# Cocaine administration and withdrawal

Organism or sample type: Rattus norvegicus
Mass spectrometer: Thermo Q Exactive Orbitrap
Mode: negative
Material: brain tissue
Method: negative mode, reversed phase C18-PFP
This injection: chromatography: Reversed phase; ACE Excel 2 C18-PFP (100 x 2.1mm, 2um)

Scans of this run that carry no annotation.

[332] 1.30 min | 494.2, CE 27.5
455.1	100
160.9	94
463.9	66
413.1	34
476.5	30
142.7	19
434.1	15
485.0	14
431.0	11
475.9	10
309.2	10
305.3	9
449.0	9
345.1	5
383.6	5
450.6	5
369.2	4
293.3	4
281.0	4
313.0	3
184.9	3
221.0	3

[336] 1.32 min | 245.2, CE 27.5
203.0	100
185.0	14
228.0	11
204.1	5
159.0	3
227.3	1
226.0	1
201.1	1
186.0	1
184.1	1
173.1	1
210.0	1
229.1	1
110.0	1

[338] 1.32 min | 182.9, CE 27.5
165.0	100
139.0	7
100.9	2
183.1	1

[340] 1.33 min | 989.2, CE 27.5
827.1	100
665.2	92
911.1	30
485.2	26
604.9	26
749.2	22
503.0	20
929.0	13
545.3	12
767.0	12
664.5	11
869.3	10
707.3	10
383.1	5
647.1	5
748.6	5
575.1	4
587.1	3
443.0	3
340.8	3
971.2	2

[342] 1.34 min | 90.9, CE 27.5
90.9	100
71.0	9
58.9	8
89.0	4

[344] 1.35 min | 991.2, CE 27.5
828.1	100
666.1	79
665.1	48
912.1	42
750.0	31
827.2	28
605.9	20
604.9	15
768.0	15
504.0	13
502.9	13
972.1	13
546.3	11
708.3	10
748.9	10
930.1	10
870.2	9
545.2	9
829.2	8
911.3	6
648.2	6
575.2	4

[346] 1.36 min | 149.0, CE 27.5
149.0	100
100.9	23
104.7	2
121.1	1
131.1	1

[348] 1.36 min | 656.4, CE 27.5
617.2	100
596.2	100
626.2	88
575.1	85
545.1	15
575.8	10
515.6	8
627.0	7
494.2	5
618.6	5
577.1	4
530.2	4
308.8	3
221.0	2
383.1	2
623.1	2
534.4	2
612.9	2
381.8	1
535.0	1
639.6	1

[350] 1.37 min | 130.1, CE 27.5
130.1	100

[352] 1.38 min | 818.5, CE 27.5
737.2	100
779.2	84
758.3	55
788.2	42
677.3	34
698.2	27
656.1	22
707.3	12
617.3	6
738.3	4
485.2	4
739.1	2
647.3	2
656.8	2
626.2	1
699.0	1
788.8	1
741.9	1
780.2	1

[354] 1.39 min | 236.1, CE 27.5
192.0	100

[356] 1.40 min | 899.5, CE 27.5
818.3	100
860.3	84
839.5	81
869.1	32
737.2	30
758.6	24
779.2	16
788.1	16
698.2	13
737.8	9
647.3	8
869.9	8
779.9	5
485.2	4
707.2	4
827.0	4
619.2	2
809.1	2
820.0	2
648.2	1
821.3	1
